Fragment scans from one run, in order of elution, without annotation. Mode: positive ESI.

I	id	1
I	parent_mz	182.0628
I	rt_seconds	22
M/Z, Rel. Int.
77.0107, 64
91.0276, 999
92.0316, 78
95.0229, 446
96.0267, 28
103.0289, 44
105.0198, 61
107.0240, 158
109.0402, 40
118.0405, 73
119.0254, 670
120.0291, 74
123.0204, 496
124.0246, 44
135.0439, 21
136.0536, 706
137.0566, 65
147.0229, 74
148.0195, 24
165.0348, 30
//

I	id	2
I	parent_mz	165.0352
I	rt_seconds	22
M/Z, Rel. Int.
77.0109, 258
80.0247, 41
84.9309, 54
91.0278, 559
92.0359, 47
95.0230, 999
96.0248, 60
103.0282, 150
105.0211, 151
106.0227, 37
109.0402, 46
118.0415, 57
119.0254, 295
123.0201, 405
124.0247, 57
124.0635, 38
//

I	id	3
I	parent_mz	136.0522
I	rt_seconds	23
M/Z, Rel. Int.
65.0088, 45
77.0112, 25
79.0257, 20
91.0278, 560
91.9977, 158
92.0297, 30
92.9991, 40
94.0128, 83
95.0179, 24
105.0176, 21
107.0239, 175
109.0277, 45
110.0102, 61
118.0425, 21
119.0116, 999
120.0160, 83
//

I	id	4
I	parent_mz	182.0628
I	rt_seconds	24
M/Z, Rel. Int.
77.0104, 71
91.0277, 999
92.0314, 87
95.0229, 375
96.0264, 21
103.0291, 44
105.0199, 53
107.0239, 225
109.0397, 33
118.0420, 56
119.0252, 613
120.0272, 50
123.0210, 520
124.0243, 22
136.0533, 621
137.0390, 24
137.0559, 65
147.0234, 92
148.0188, 21
165.0352, 33
//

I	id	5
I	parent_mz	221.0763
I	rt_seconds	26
M/Z, Rel. Int.
120.0568, 22
130.0425, 999
131.0458, 96
132.0218, 624
133.0262, 51
148.0541, 22
157.0560, 442
158.0398, 659
159.0428, 61
175.0681, 87
185.0528, 21
203.0648, 35
//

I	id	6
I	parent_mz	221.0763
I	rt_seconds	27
M/Z, Rel. Int.
104.0247, 28
115.0309, 23
130.0425, 999
131.0454, 95
132.0218, 636
133.0267, 54
148.0534, 38
157.0557, 402
158.0398, 546
159.0438, 55
175.0677, 59
203.0640, 45
//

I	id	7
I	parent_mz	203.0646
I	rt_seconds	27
M/Z, Rel. Int.
86.0687, 75
98.9509, 31
101.0457, 31
128.0476, 39
130.0426, 999
131.0437, 127
132.0575, 31
140.0266, 31
156.0514, 37
157.0555, 488
158.0413, 53
158.0581, 58
203.0633, 59
//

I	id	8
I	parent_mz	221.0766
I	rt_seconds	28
M/Z, Rel. Int.
103.0287, 30
104.0242, 25
120.0563, 35
130.0423, 999
131.0448, 91
132.0212, 654
133.0242, 63
146.0367, 21
157.0560, 423
158.0401, 522
159.0432, 112
175.0669, 98
176.0696, 23
203.0641, 31
//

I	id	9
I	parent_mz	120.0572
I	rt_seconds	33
M/Z, Rel. Int.
65.0085, 67
77.0100, 358
91.0299, 174
92.0317, 75
95.0246, 213
102.0215, 219
103.0286, 999
104.0293, 91
105.0193, 324
118.0393, 53
120.0568, 109
//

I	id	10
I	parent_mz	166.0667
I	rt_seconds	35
M/Z, Rel. Int.
77.0107, 72
79.0265, 37
91.0279, 76
93.0430, 83
95.0228, 29
103.0288, 871
104.0325, 74
105.0193, 41
120.0571, 999
121.0605, 106
//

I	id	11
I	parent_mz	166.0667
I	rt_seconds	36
M/Z, Rel. Int.
77.0109, 85
79.0263, 46
84.9323, 35
91.0275, 92
93.0435, 104
95.0229, 56
102.0208, 32
103.0290, 848
104.0325, 84
105.0198, 33
107.0246, 24
118.0417, 28
119.0491, 21
120.0569, 999
121.0612, 51
//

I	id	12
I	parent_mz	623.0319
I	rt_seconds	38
M/Z, Rel. Int.
269.9241, 38
289.9302, 52
290.9159, 37
331.9456, 82
351.9498, 81
353.9472, 45
393.9623, 157
395.9602, 41
413.9709, 112
415.9655, 110
455.9820, 125
457.9770, 64
475.9898, 169
477.9850, 295
478.9862, 43
540.0040, 761
541.0067, 97
558.0141, 256
623.0319, 999
//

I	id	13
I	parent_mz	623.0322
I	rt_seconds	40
M/Z, Rel. Int.
289.9309, 45
329.9491, 35
331.9450, 74
351.9503, 46
393.9640, 148
413.9698, 76
415.9657, 96
455.9838, 127
457.9796, 43
475.9910, 119
477.9855, 275
478.9879, 41
540.0033, 695
541.0062, 76
558.0161, 239
559.0169, 36
623.0323, 999
//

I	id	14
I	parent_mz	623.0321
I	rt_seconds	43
M/Z, Rel. Int.
269.9239, 35
289.9313, 50
331.9439, 93
351.9514, 69
393.9634, 159
413.9681, 123
415.9662, 93
455.9825, 157
457.9786, 53
475.9897, 172
477.9845, 286
540.0041, 731
541.0046, 111
558.0142, 260
559.0220, 38
623.0316, 999
//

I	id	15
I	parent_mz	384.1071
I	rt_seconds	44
M/Z, Rel. Int.
136.0407, 172
137.0412, 26
148.0387, 25
162.0584, 213
188.0393, 135
192.0330, 134
206.0491, 70
234.0468, 160
235.0492, 29
252.0591, 999
253.0605, 144
254.0647, 26
384.1024, 23
//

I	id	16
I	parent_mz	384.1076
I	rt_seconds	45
M/Z, Rel. Int.
136.0397, 140
162.0573, 248
163.0610, 32
188.0388, 143
192.0341, 112
206.0508, 103
234.0472, 165
235.0507, 22
252.0588, 999
253.0614, 104
384.1093, 24
//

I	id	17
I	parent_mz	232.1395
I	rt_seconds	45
M/Z, Rel. Int.
85.0013, 999
86.0033, 48
111.0178, 167
112.0244, 102
144.0802, 98
173.0585, 54
232.1424, 58
//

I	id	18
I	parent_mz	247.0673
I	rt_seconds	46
M/Z, Rel. Int.
79.0266, 35
81.0059, 48
86.0700, 23
100.9997, 33
109.0036, 368
110.0079, 36
111.0197, 999
112.0230, 33
123.0203, 59
125.0387, 36
127.0156, 68
129.0321, 162
137.0012, 80
137.0394, 51
143.0487, 423
151.0164, 78
155.0149, 90
169.0344, 23
//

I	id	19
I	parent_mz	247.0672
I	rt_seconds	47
M/Z, Rel. Int.
81.0040, 29
100.9994, 45
109.0039, 458
111.0199, 999
112.0229, 62
123.0198, 36
127.0159, 128
129.0317, 169
137.0013, 97
137.0368, 34
138.0061, 28
143.0487, 410
144.0519, 21
151.0174, 75
153.0347, 37
155.0137, 100
169.0289, 47
179.0162, 24
//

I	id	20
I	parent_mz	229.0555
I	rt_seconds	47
M/Z, Rel. Int.
81.0063, 49
85.0021, 21
100.9962, 31
109.0039, 365
110.0067, 23
111.0195, 999
112.0222, 62
127.0156, 90
129.0317, 75
137.0023, 55
143.0490, 220
144.0522, 23
155.0135, 39
//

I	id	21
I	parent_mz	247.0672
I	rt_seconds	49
M/Z, Rel. Int.
81.0061, 37
100.9988, 46
109.0040, 373
110.0077, 37
111.0197, 999
112.0236, 64
123.0208, 40
125.0351, 30
127.0166, 78
129.0314, 113
137.0019, 74
137.0366, 42
143.0484, 363
144.0502, 27
151.0183, 93
153.0337, 31
155.0134, 74
179.0158, 26
//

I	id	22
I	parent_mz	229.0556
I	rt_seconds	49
M/Z, Rel. Int.
81.0062, 83
109.0038, 370
110.0059, 24
111.0196, 999
112.0230, 66
127.0161, 67
129.0310, 51
137.0027, 66
137.0379, 24
143.0490, 216
151.0186, 28
155.0130, 32
//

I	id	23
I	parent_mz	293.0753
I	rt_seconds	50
M/Z, Rel. Int.
100.9978, 47
109.0037, 191
111.0196, 999
112.0233, 62
123.0207, 55
127.0164, 59
129.0318, 264
133.0053, 21
137.0015, 72
137.0370, 63
143.0488, 628
144.0518, 41
151.0181, 230
153.0334, 120
155.0135, 84
165.0342, 39
169.0302, 87
179.0154, 123
197.0269, 101
211.0435, 136
229.0556, 25
//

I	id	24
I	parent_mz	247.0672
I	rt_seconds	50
M/Z, Rel. Int.
79.0264, 32
81.0058, 42
100.9995, 33
107.0235, 21
109.0043, 306
111.0192, 999
112.0233, 50
123.0208, 28
125.0364, 28
127.0152, 59
129.0323, 113
137.0008, 70
137.0361, 64
143.0482, 515
144.0523, 40
151.0177, 124
153.0333, 48
155.0139, 120
179.0162, 34
//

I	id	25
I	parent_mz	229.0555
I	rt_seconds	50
M/Z, Rel. Int.
81.0057, 66
83.0214, 22
85.0014, 29
86.0710, 23
100.9984, 50
109.0036, 293
111.0194, 999
112.0240, 31
123.0211, 21
125.0366, 36
127.0162, 96
129.0318, 46
136.9982, 42
137.0379, 35
143.0483, 207
151.0181, 37
155.0137, 23
//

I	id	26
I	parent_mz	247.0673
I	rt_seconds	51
M/Z, Rel. Int.
100.9978, 38
109.0034, 370
111.0199, 999
112.0243, 58
123.0259, 32
127.0152, 167
129.0309, 110
136.9996, 75
137.0408, 33
141.0313, 42
143.0495, 392
144.0475, 51
151.0197, 139
155.0141, 87
169.0272, 31
179.0119, 41
//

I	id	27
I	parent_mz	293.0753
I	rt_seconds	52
M/Z, Rel. Int.
100.9975, 63
109.0033, 257
111.0196, 999
112.0219, 88
123.0208, 51
125.0347, 26
127.0158, 80
129.0322, 282
137.0017, 71
137.0371, 69
143.0485, 621
144.0523, 66
151.0180, 196
153.0334, 95
155.0135, 61
165.0359, 43
169.0307, 91
179.0148, 118
185.0643, 22
197.0269, 127
211.0441, 99
229.0576, 25
//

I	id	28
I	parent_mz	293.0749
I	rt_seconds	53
M/Z, Rel. Int.
100.9987, 73
109.0037, 233
110.0070, 23
111.0195, 999
112.0240, 48
123.0196, 111
127.0163, 69
129.0311, 241
130.0344, 34
137.0016, 102
137.0378, 45
143.0487, 474
144.0509, 31
151.0179, 252
153.0352, 112
155.0140, 119
165.0335, 30
169.0302, 115
179.0149, 163
197.0276, 150
211.0433, 122
229.0585, 22
//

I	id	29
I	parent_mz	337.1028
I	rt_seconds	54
M/Z, Rel. Int.
105.0454, 68
107.0238, 68
111.0231, 45
135.0214, 241
137.0373, 201
149.0398, 51
155.0123, 184
155.0554, 47
163.0185, 999
163.0513, 45
164.0203, 63
177.0350, 209
181.0307, 135
195.0481, 128
205.0319, 490
209.0576, 71
223.0437, 448
233.0673, 54
237.0643, 102
241.0581, 146
255.0715, 324
//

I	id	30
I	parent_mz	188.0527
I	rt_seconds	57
M/Z, Rel. Int.
91.0281, 149
115.0302, 306
116.0343, 67
117.0416, 127
118.0414, 999
119.0442, 101
127.0313, 37
134.0357, 20
142.0447, 278
143.0509, 579
144.0590, 213
145.0634, 31
146.0387, 372
155.0379, 43
170.0403, 71
188.0528, 21
//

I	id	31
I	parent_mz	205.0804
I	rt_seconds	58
M/Z, Rel. Int.
91.0273, 61
115.0300, 149
117.0348, 96
118.0415, 974
119.0443, 90
130.0426, 99
131.0473, 28
132.0577, 262
142.0434, 190
143.0512, 430
144.0592, 398
145.0628, 45
146.0388, 999
147.0423, 67
155.0400, 28
159.0714, 136
160.0566, 29
160.0742, 41
170.0408, 159
171.0436, 36
188.0527, 154
//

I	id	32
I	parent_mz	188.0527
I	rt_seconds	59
M/Z, Rel. Int.
91.0276, 180
115.0307, 265
116.0315, 45
117.0346, 176
118.0411, 999
118.9177, 30
119.0443, 128
127.0316, 38
142.0439, 232
143.0512, 711
144.0583, 290
146.0383, 368
147.0418, 30
155.0385, 27
170.0406, 123
//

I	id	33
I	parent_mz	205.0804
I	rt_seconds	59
M/Z, Rel. Int.
91.0279, 62
115.0299, 211
116.0340, 38
117.0351, 126
118.0414, 999
119.0447, 92
130.0425, 204
132.0582, 275
133.0623, 36
142.0441, 222
143.0511, 357
144.0239, 21
144.0584, 424
145.0634, 26
146.0389, 848
147.0427, 94
155.0396, 40
159.0714, 138
160.0547, 27
170.0403, 135
188.0533, 142
189.0569, 24
//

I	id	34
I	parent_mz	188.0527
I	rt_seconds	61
M/Z, Rel. Int.
91.0274, 260
92.0319, 67
115.0299, 312
116.0340, 120
117.0462, 232
118.0408, 999
119.0444, 216
142.0440, 352
143.0513, 916
144.0587, 214
146.0386, 605
157.0794, 53
//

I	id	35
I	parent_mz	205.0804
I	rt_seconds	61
M/Z, Rel. Int.
91.0286, 29
115.0298, 176
117.0341, 130
118.0410, 999
119.0466, 62
128.0259, 25
130.0427, 136
131.0455, 26
132.0582, 310
142.0444, 132
143.0507, 290
144.0587, 426
145.0602, 30
146.0389, 761
147.0421, 87
148.0443, 22
159.0711, 146
160.0522, 24
170.0397, 90
188.0519, 162
189.0511, 21
//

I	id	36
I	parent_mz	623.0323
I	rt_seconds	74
M/Z, Rel. Int.
289.9315, 52
331.9439, 65
351.9506, 62
353.9475, 47
393.9626, 155
413.9699, 96
415.9681, 83
455.9831, 153
457.9810, 52
475.9909, 187
477.9861, 294
540.0046, 785
541.0052, 114
558.0151, 248
559.0191, 36
623.0320, 999
//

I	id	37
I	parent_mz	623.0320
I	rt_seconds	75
M/Z, Rel. Int.
289.9317, 46
331.9431, 82
351.9494, 64
353.9477, 45
393.9635, 180
413.9704, 138
415.9657, 107
455.9829, 163
457.9791, 55
475.9896, 192
477.9854, 349
540.0038, 881
541.0071, 95
558.0152, 270
623.0316, 999
//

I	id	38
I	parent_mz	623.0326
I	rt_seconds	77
M/Z, Rel. Int.
269.9245, 36
289.9315, 52
331.9457, 80
351.9524, 61
353.9469, 47
393.9640, 179
395.9597, 38
413.9710, 90
415.9682, 100
455.9837, 139
457.9805, 52
475.9900, 176
477.9846, 287
478.9762, 42
540.0044, 752
541.0070, 99
558.0160, 241
623.0320, 999
//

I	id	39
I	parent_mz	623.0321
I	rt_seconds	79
M/Z, Rel. Int.
269.9257, 37
289.9329, 50
290.9158, 36
331.9456, 98
351.9503, 61
353.9504, 39
373.9552, 43
393.9630, 133
395.9594, 38
413.9720, 91
415.9672, 88
455.9839, 142
457.9764, 43
475.9888, 145
477.9854, 296
478.9853, 46
540.0031, 760
541.0066, 80
558.0147, 241
623.0316, 999
//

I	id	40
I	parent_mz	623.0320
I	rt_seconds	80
M/Z, Rel. Int.
269.9238, 46
289.9307, 48
329.9486, 41
331.9450, 95
351.9508, 56
353.9444, 44
393.9651, 182
413.9693, 119
415.9668, 108
455.9818, 149
457.9781, 40
475.9890, 157
477.9866, 278
478.9779, 36
540.0037, 777
541.0067, 107
558.0161, 253
559.0151, 39
623.0317, 999
//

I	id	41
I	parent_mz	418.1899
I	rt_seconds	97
M/Z, Rel. Int.
129.1204, 28
137.0014, 348
138.0065, 41
165.0539, 33
194.0635, 999
195.0666, 94
208.0818, 99
265.1401, 41
266.1466, 37
282.1657, 58
345.0986, 34
388.1721, 34
418.1887, 198
//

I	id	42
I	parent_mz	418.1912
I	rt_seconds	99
M/Z, Rel. Int.
112.0870, 39
129.1153, 38
137.0012, 483
164.0522, 23
194.0634, 999
195.0661, 139
208.0807, 144
209.0838, 24
263.1258, 21
265.1409, 69
282.1688, 124
388.1772, 30
418.1913, 280
//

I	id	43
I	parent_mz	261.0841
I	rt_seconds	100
M/Z, Rel. Int.
123.0205, 589
124.0251, 54
125.0360, 999
126.0369, 65
137.0388, 92
139.0578, 65
141.0333, 253
143.0484, 78
149.0745, 54
157.0653, 282
165.0347, 250
169.0304, 122
193.0318, 48
//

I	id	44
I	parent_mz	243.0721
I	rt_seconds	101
M/Z, Rel. Int.
79.0265, 159
85.0006, 145
95.0229, 61
100.9998, 41
123.0210, 556
124.0265, 50
125.0366, 999
126.0408, 98
141.0360, 91
157.0667, 207
165.0329, 69
//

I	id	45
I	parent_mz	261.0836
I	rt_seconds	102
M/Z, Rel. Int.
91.0281, 28
120.0554, 42
123.0206, 618
125.0368, 999
126.0402, 50
136.9996, 53
137.0351, 35
141.0320, 91
143.0479, 72
151.0193, 29
157.0658, 331
158.0674, 46
165.0346, 242
169.0305, 44
179.0479, 33
210.9731, 42
//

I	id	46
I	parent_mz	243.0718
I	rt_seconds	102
M/Z, Rel. Int.
85.0020, 76
95.0233, 111
101.0336, 33
123.0200, 615
125.0368, 999
126.0391, 72
141.0348, 133
142.0353, 34
143.0485, 33
157.0652, 118
158.0675, 28
169.0277, 61
//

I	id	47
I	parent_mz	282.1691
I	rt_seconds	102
M/Z, Rel. Int.
112.0873, 117
137.0011, 999
138.0056, 95
194.0636, 382
195.0688, 81
208.0814, 165
265.1409, 223
282.1692, 152
//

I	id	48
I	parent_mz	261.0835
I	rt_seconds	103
M/Z, Rel. Int.
81.0051, 22
95.0229, 85
100.9975, 51
123.0207, 469
124.0255, 26
125.0367, 999
126.0385, 100
137.0030, 32
137.0393, 43
138.0419, 25
141.0317, 119
143.0487, 69
151.0194, 35
157.0646, 151
165.0357, 165
169.0302, 50
//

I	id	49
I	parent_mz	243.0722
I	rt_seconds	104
M/Z, Rel. Int.
79.0267, 54
95.0236, 117
101.0332, 20
111.0579, 24
123.0205, 412
125.0363, 999
126.0419, 76
141.0331, 137
151.0163, 33
157.0642, 66
165.0323, 65
//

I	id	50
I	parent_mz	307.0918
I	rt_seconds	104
M/Z, Rel. Int.
95.0238, 39
100.9982, 26
123.0206, 470
124.0238, 28
125.0365, 999
126.0402, 76
137.0381, 65
141.0328, 145
143.0484, 119
151.0180, 45
155.0495, 29
157.0655, 597
158.0681, 46
165.0349, 525
166.0384, 46
167.0507, 26
169.0296, 44
183.0454, 29
193.0324, 111
197.0642, 38
211.0440, 37
225.0597, 70
//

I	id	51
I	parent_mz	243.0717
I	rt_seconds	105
M/Z, Rel. Int.
69.0451, 20
79.0267, 64
85.0007, 56
95.0229, 113
97.0386, 25
100.9971, 23
123.0208, 514
124.0221, 58
125.0368, 999
126.0399, 143
137.0382, 34
141.0327, 142
151.0173, 30
151.0533, 29
157.0658, 116
163.9948, 24
165.0339, 78
//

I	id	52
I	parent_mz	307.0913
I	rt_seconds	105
M/Z, Rel. Int.
95.0228, 30
100.9978, 29
123.0205, 464
124.0242, 36
125.0365, 999
126.0405, 61
137.0375, 75
141.0333, 148
143.0482, 130
151.0176, 26
155.0494, 39
157.0655, 616
158.0692, 52
165.0349, 481
166.0392, 43
167.0502, 37
169.0302, 51
183.0464, 36
193.0322, 85
197.0632, 42
211.0434, 37
225.0604, 56
//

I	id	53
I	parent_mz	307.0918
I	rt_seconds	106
M/Z, Rel. Int.
95.0229, 34
100.9973, 31
123.0206, 449
124.0240, 41
125.0365, 999
126.0399, 81
137.0374, 81
141.0335, 168
143.0484, 125
151.0181, 31
155.0492, 25
157.0655, 590
158.0684, 59
165.0350, 464
166.0388, 39
167.0503, 35
169.0291, 43
183.0469, 33
193.0312, 87
197.0632, 30
211.0435, 36
225.0603, 40
//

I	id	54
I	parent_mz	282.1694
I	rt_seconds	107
M/Z, Rel. Int.
72.0524, 42
95.0591, 25
112.0866, 26
137.0014, 999
138.0050, 110
194.0638, 475
195.0664, 78
208.0793, 201
209.0812, 34
265.1419, 154
266.1458, 44
282.1680, 126
//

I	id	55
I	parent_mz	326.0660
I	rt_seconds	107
M/Z, Rel. Int.
125.0360, 999
143.0496, 307
149.0369, 246
157.0652, 882
165.0354, 603
167.0513, 218
193.0313, 259
197.0291, 197
199.0099, 332
207.0437, 454
215.0434, 223
217.0231, 280
223.0132, 302
233.0552, 195
239.0735, 450
241.0246, 604
243.0715, 224
255.0410, 338
259.0338, 553
273.0519, 642
283.0683, 187
311.0594, 198
//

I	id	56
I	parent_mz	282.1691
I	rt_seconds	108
M/Z, Rel. Int.
72.0521, 68
84.0523, 28
112.0864, 36
137.0016, 999
138.0088, 53
194.0641, 336
208.0792, 172
225.1087, 28
265.1410, 132
266.1421, 80
282.1694, 167
//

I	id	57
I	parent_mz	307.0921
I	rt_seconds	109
M/Z, Rel. Int.
100.9991, 26
121.0396, 34
123.0208, 529
125.0365, 999
126.0396, 93
137.0374, 95
141.0331, 151
143.0485, 135
151.0578, 54
155.0499, 34
157.0663, 618
158.0683, 43
165.0349, 448
166.0374, 45
167.0493, 66
169.0315, 39
179.0559, 29
183.0453, 59
193.0308, 122
197.0633, 75
211.0452, 57
225.0590, 66
//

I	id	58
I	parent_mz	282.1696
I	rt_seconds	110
M/Z, Rel. Int.
72.0523, 74
112.0859, 64
129.1170, 45
137.0008, 999
138.0051, 99
194.0631, 411
195.0673, 44
208.0807, 189
209.0857, 26
225.1073, 41
265.1415, 141
266.1486, 31
282.1696, 100
//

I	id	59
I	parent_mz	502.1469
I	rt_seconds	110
M/Z, Rel. Int.
174.9535, 37
192.9642, 47
210.9743, 65
228.9875, 46
310.9771, 59
320.1186, 473
321.1194, 94
328.9886, 98
338.1253, 138
346.0958, 72
364.1072, 53
366.1263, 40
382.1160, 37
428.1563, 28
456.1401, 999
457.1410, 182
458.1440, 38
460.1284, 29
474.1475, 66
475.1525, 36
482.1545, 33
502.1442, 148
//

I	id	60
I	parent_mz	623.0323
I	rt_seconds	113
M/Z, Rel. Int.
269.9221, 38
289.9317, 51
331.9445, 85
333.9384, 43
351.9522, 40
353.9487, 38
393.9636, 141
413.9723, 105
415.9667, 85
455.9842, 155
457.9785, 41
475.9894, 142
477.9856, 250
478.9813, 37
540.0040, 806
541.0042, 76
558.0152, 269
559.0165, 37
623.0325, 999
//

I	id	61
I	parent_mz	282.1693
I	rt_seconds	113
M/Z, Rel. Int.
72.0510, 31
84.0525, 29
84.9336, 35
112.0880, 59
129.1163, 45
137.0016, 999
138.0060, 130
194.0643, 359
208.0813, 244
265.1435, 123
266.1417, 27
282.1676, 61
//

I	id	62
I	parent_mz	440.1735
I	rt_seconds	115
M/Z, Rel. Int.
158.9844, 62
168.1266, 145
304.1526, 999
305.1537, 101
306.1577, 47
440.1739, 792
//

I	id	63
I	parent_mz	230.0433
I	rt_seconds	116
M/Z, Rel. Int.
106.0392, 76
108.0313, 242
117.0329, 215
121.0421, 77
127.9795, 77
131.0282, 73
133.0295, 266
134.0368, 354
143.0026, 235
145.0004, 156
148.0549, 294
149.0624, 999
150.0665, 65
155.0030, 115
167.0062, 147
171.0021, 473
172.0043, 98
172.9983, 61
184.0338, 519
185.0380, 55
186.0325, 91
//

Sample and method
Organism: Ramaria velocimutans
Mass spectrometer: impact HD
Sample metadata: setting: wild collected, mushroom festival, rural; material: mushroom fruiting body tissue; extract: methanol
Project: Mount Pisgah Mushrooms 2019 Samples
